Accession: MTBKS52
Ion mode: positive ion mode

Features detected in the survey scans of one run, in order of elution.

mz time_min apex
114.972 2.41 1.2e1
158.004 2.44 1.7e1
185.043 2.44 4.1e0
187.064 2.45 2.7e1
112.961 2.46 9.1e0
111.028 2.48 4.6e1
147.048 2.50 1.1e1
238.964 2.50 4.1e0
110.020 2.51 1.2e1
128.956 2.52 2.3e1
102.017 2.52 1.1e1
154.958 2.54 5.6e0
114.972 2.55 1.3e1
434.174 2.55 5.2e1
129.036 2.56 1.0e1
137.065 2.58 5.2e1
202.957 2.58 1.7e1
130.967 2.60 5.8e1
113.964 2.60 3.0e1
102.094 2.61 1.1e1
182.982 2.63 1.3e1
383.997 2.66 1.5e1
155.034 2.66 5.0e1
154.963 2.66 9.1e0
139.034 2.68 2.0e1
110.023 2.68 1.3e1
102.014 2.68 1.1e1
112.018 2.69 7.2e0
128.958 2.71 2.7e1
130.972 2.71 6.0e1
101.045 2.76 1.4e1
139.972 2.76 1.0e1
157.025 2.76 8.7e0
165.066 2.77 1.0e1
179.076 2.77 7.7e0
119.072 2.77 7.1e0
114.977 2.77 1.3e1
130.007 2.77 8.2e0
186.961 2.78 4.8e1
100.499 2.81 4.1e0
158.004 2.82 2.8e1
361.132 2.82 9.1e0
111.023 2.82 4.3e1
102.086 2.82 8.1e0
102.097 2.84 6.1e0
306.153 2.84 4.1e0
114.975 2.85 1.4e1
102.036 2.88 7.3e0
147.051 2.88 7.1e0
477.208 2.88 3.0e0
100.508 2.92 6.8e0
247.118 2.92 5.1e0
114.996 2.93 5.5e0
145.941 2.93 9.6e0
234.946 2.93 5.1e0
135.103 2.94 2.8e1
102.016 2.94 1.3e1
320.153 2.95 3.5e1
112.973 2.96 6.1e0
154.990 2.97 1.5e1
112.026 2.98 1.4e1
129.033 2.99 1.1e1
184.992 2.99 9.1e0
147.055 2.99 5.1e0
130.969 3.01 6.4e1
141.963 3.01 5.9e1
111.022 3.01 4.7e1
102.007 3.01 6.1e0
158.011 3.02 2.7e1
186.966 3.04 4.7e1
113.963 3.04 2.6e1
102.098 3.04 5.1e0
182.980 3.04 1.8e1
115.972 3.04 5.1e0
202.960 3.06 1.8e1
234.940 3.06 7.1e0
119.041 3.06 5.9e0
117.951 3.06 4.1e0
113.968 3.07 3.8e1
100.514 3.09 1.1e1
129.052 3.10 7.1e0
201.026 3.12 5.3e0
119.057 3.13 7.1e0
128.957 3.14 3.0e1
114.973 3.14 1.2e1
236.929 3.16 6.1e0
202.953 3.17 1.1e1
234.949 3.18 8.1e0
155.035 3.19 4.5e1
186.961 3.20 5.3e1
209.093 3.20 3.9e1
154.989 3.20 1.5e1
304.152 3.20 7.1e0
412.115 3.23 2.4e1
145.935 3.24 8.8e0
102.091 3.25 9.1e0
158.082 3.25 8.9e0
110.020 3.27 1.9e1
112.020 3.29 1.4e1
401.081 3.33 5.1e0
126.978 3.33 4.1e0
113.967 3.34 3.6e1
182.985 3.34 1.9e1
141.966 3.35 5.4e1
128.958 3.35 2.8e1
209.180 3.37 1.0e1
112.012 3.38 1.5e1
158.006 3.39 2.7e1
743.141 3.41 8.1e0
241.883 3.41 3.0e0
156.961 3.43 8.7e0
172.003 3.46 1.7e1
147.050 3.46 1.3e1
102.092 3.46 1.1e1
102.021 3.46 1.1e1
129.052 3.48 1.0e1
171.995 3.49 1.7e1
130.970 3.50 7.7e1
113.962 3.51 2.8e1
441.157 3.51 7.1e0
142.979 3.51 6.1e0
113.968 3.52 2.8e1
111.989 3.53 1.1e1
172.975 3.53 3.3e0
154.994 3.53 1.9e1
163.100 3.56 1.7e1
233.979 3.56 1.5e1
147.046 3.58 8.1e0
117.938 3.58 6.1e0
111.021 3.59 4.8e1
113.971 3.59 3.3e1
437.180 3.59 1.5e1
597.135 3.60 3.3e1
1214.239 3.61 5.8e1
601.177 3.62 1.1e1
165.052 3.62 5.1e0
141.968 3.64 5.3e1
177.060 3.65 9.5e1
113.967 3.65 4.3e1
520.025 3.66 2.7e1
128.968 3.67 2.3e1
147.049 3.69 2.4e1
172.001 3.69 1.7e1
139.027 3.69 1.7e1
185.004 3.69 1.1e1
130.970 3.71 6.6e1
621.209 3.72 3.0e1
155.012 3.72 8.1e0
114.974 3.76 1.1e1
100.511 3.76 7.2e0
433.117 3.79 1.2e1
110.020 3.81 1.8e1
195.068 3.82 6.6e1
177.062 3.83 8.6e1
130.970 3.84 6.7e1
101.046 3.85 8.1e0
102.028 3.86 6.4e0
580.135 3.86 6.3e1
1184.266 3.88 3.5e1
130.010 3.88 1.2e1
659.104 3.89 2.4e1
113.967 3.90 2.4e1
112.019 3.90 2.0e1
111.026 3.91 4.6e1
754.131 3.92 2.1e1
666.101 3.93 7.8e1
637.571 3.93 1.6e1
102.099 3.94 6.1e0
186.958 3.96 4.4e1
158.010 3.96 3.0e1
291.171 3.97 4.7e1
169.990 3.98 9.1e0
111.021 3.99 5.0e1
582.158 4.00 3.8e1
101.041 4.02 7.5e0
130.969 4.03 7.1e1
129.035 4.03 7.1e0
186.963 4.04 5.1e1
110.018 4.04 1.9e1
171.994 4.07 1.9e1
728.224 4.08 6.3e1
956.120 4.08 5.2e1
787.238 4.10 6.2e1
112.019 4.11 2.5e1
186.960 4.13 4.5e1
177.131 4.14 7.9e0
588.119 4.16 5.8e1
113.965 4.17 3.3e1
141.057 4.17 2.5e1
590.146 4.17 8.1e0
939.342 4.19 8.1e0
159.104 4.20 5.0e1
335.132 4.20 1.8e1
101.043 4.20 1.1e1
159.964 4.22 1.8e1
202.963 4.22 8.1e0
186.960 4.25 4.2e1
141.966 4.25 3.5e1
236.935 4.25 1.7e1
648.596 4.28 3.5e1
594.129 4.28 3.3e1
119.061 4.28 4.1e0
433.115 4.29 1.0e2
622.094 4.29 1.9e1
597.736 4.30 6.3e1
113.975 4.32 2.5e1
129.040 4.32 7.1e0
128.956 4.34 2.9e1
101.050 4.34 7.1e0
130.972 4.36 8.5e1
817.234 4.36 1.9e1
141.969 4.36 4.5e1
236.181 4.36 1.2e1
110.019 4.37 2.0e1
111.024 4.39 4.9e1
340.053 4.43 6.7e1
680.104 4.43 5.0e1
820.254 4.43 3.8e1
141.964 4.45 5.4e1
111.022 4.46 5.4e1
112.016 4.46 1.7e1
110.028 4.47 1.7e1
758.268 4.48 2.0e1
483.250 4.49 9.3e1
653.207 4.52 4.7e1
741.183 4.52 1.3e1
537.251 4.52 1.2e1
113.968 4.54 3.0e1
156.965 4.54 1.8e1
481.255 4.56 6.4e0
496.248 4.57 4.1e1
139.030 4.58 1.4e1
113.962 4.59 2.9e1
128.954 4.59 2.6e1
102.089 4.60 7.1e0
624.303 4.62 7.2e0
182.958 4.63 1.7e1
593.167 4.66 9.5e1
115.965 4.66 8.1e0
110.021 4.67 2.7e1
165.062 4.69 9.2e1
375.014 4.69 5.0e1
621.207 4.69 4.8e1
130.009 4.70 1.1e1
545.207 4.71 3.0e1
141.959 4.73 3.6e1
128.955 4.73 3.1e1
577.137 4.74 4.3e1
596.166 4.74 2.0e1
112.525 4.74 7.1e0
101.050 4.77 1.2e1
201.001 4.79 1.1e1
101.043 4.80 7.8e0
130.973 4.81 8.4e1
577.165 4.81 4.8e1
149.975 4.81 1.1e1
147.050 4.84 8.8e1
165.080 4.84 2.0e1
202.963 4.84 6.1e0
854.150 4.85 6.4e1
828.184 4.85 3.5e1
113.970 4.85 3.0e1
112.020 4.85 2.1e1
679.204 4.85 1.9e1
1594.314 4.87 7.4e1
806.327 4.87 2.0e1
1625.269 4.88 2.8e1
413.078 4.89 9.4e1
626.163 4.90 1.3e1
677.169 4.90 5.8e1
141.973 4.90 4.2e1
657.202 4.91 4.7e1
177.058 4.91 3.9e1
113.967 4.92 3.1e1
111.024 4.94 8.6e1
112.016 4.94 3.0e1
186.965 4.95 7.0e1
516.165 4.95 1.5e1
201.002 4.95 9.6e0
433.085 4.96 7.0e1
515.175 4.96 4.5e1
467.013 4.96 5.1e0
110.022 4.97 3.0e1
143.954 4.97 7.4e0
128.960 4.98 3.1e1
145.928 4.98 9.1e0
158.009 4.99 2.8e1
130.012 4.99 1.3e1
177.064 5.00 1.2e1
111.522 5.00 9.1e0
110.018 5.01 2.9e1
156.967 5.01 1.5e1
182.982 5.05 1.6e1
100.508 5.05 1.3e1
102.020 5.05 1.2e1
139.984 5.05 7.1e0
241.903 5.09 1.0e1
130.972 5.10 9.7e1
596.163 5.10 1.7e1
143.046 5.10 1.3e1
143.956 5.12 1.8e1
787.239 5.14 6.3e1
130.015 5.15 1.5e1
469.122 5.15 1.5e1
113.014 5.15 8.1e0
143.963 5.17 1.2e1
110.021 5.18 3.0e1
171.998 5.18 2.4e1
112.017 5.20 3.0e1
102.022 5.20 2.0e1
717.214 5.20 1.4e1
539.132 5.21 5.6e0
743.302 5.23 1.5e1
141.964 5.24 6.0e1
105.038 5.24 3.7e1
155.004 5.24 1.7e1
112.020 5.25 3.4e1
101.046 5.25 6.1e0
113.971 5.28 3.5e1
743.223 5.28 1.0e1
771.218 5.29 3.6e1
741.212 5.29 2.4e1
633.105 5.29 6.7e1
773.216 5.29 7.4e0
593.076 5.32 2.6e1
111.520 5.32 1.0e1
111.024 5.34 7.9e1
100.516 5.34 7.1e0
113.969 5.36 3.5e1
130.973 5.37 8.8e1
102.021 5.40 1.1e1
185.118 5.40 3.2e1
130.013 5.47 1.4e1
741.171 5.47 1.2e1
113.966 5.50 3.6e1
112.020 5.51 3.7e1
829.250 5.51 1.8e1
771.234 5.53 5.0e1
236.181 5.53 8.1e0
671.217 5.54 8.1e1
755.170 5.55 7.2e0
154.990 5.56 2.3e1
801.240 5.56 8.2e1
182.984 5.57 2.3e1
434.276 5.59 9.8e0
111.981 5.59 9.1e0
149.970 5.61 1.4e1
182.991 5.62 2.0e1
141.964 5.64 4.6e1
112.021 5.64 3.8e1
100.518 5.64 1.2e1
102.095 5.64 9.1e0
101.043 5.66 7.1e0
102.031 5.67 8.1e0
157.030 5.67 5.1e0
128.952 5.68 2.8e1
567.189 5.70 4.8e1
688.212 5.70 1.4e1
241.889 5.70 1.3e1
158.000 5.71 2.3e1
139.029 5.71 1.3e1
184.975 5.72 1.3e1
186.963 5.73 8.4e1
771.231 5.74 6.7e1
128.959 5.74 3.8e1
113.023 5.74 8.1e0
113.967 5.75 3.8e1
303.901 5.75 9.1e0
153.962 5.76 6.1e0
130.972 5.77 9.9e1
111.522 5.77 1.2e1
113.966 5.78 3.9e1
114.970 5.80 1.0e1
186.965 5.82 7.6e1
187.949 5.82 1.0e1
110.019 5.84 3.2e1
111.990 5.84 8.3e0
149.960 5.84 1.5e1
102.028 5.85 1.3e1
775.222 5.89 9.7e1
187.964 5.89 1.1e1
111.528 5.89 7.4e0
100.516 5.90 1.3e1
130.009 5.91 1.4e1
184.995 5.92 1.8e1
153.965 5.93 8.9e0
112.020 5.95 4.9e1
114.969 5.95 1.3e1
186.965 5.95 9.1e1
112.017 5.96 4.4e1
100.512 5.97 1.2e1
102.014 5.98 6.5e0
1464.632 5.99 2.2e1
101.049 5.99 1.3e1
115.964 5.99 8.4e0
805.167 6.00 1.7e1
807.190 6.01 5.4e0
102.097 6.02 6.1e0
117.947 6.05 6.1e0
159.974 6.05 2.4e1
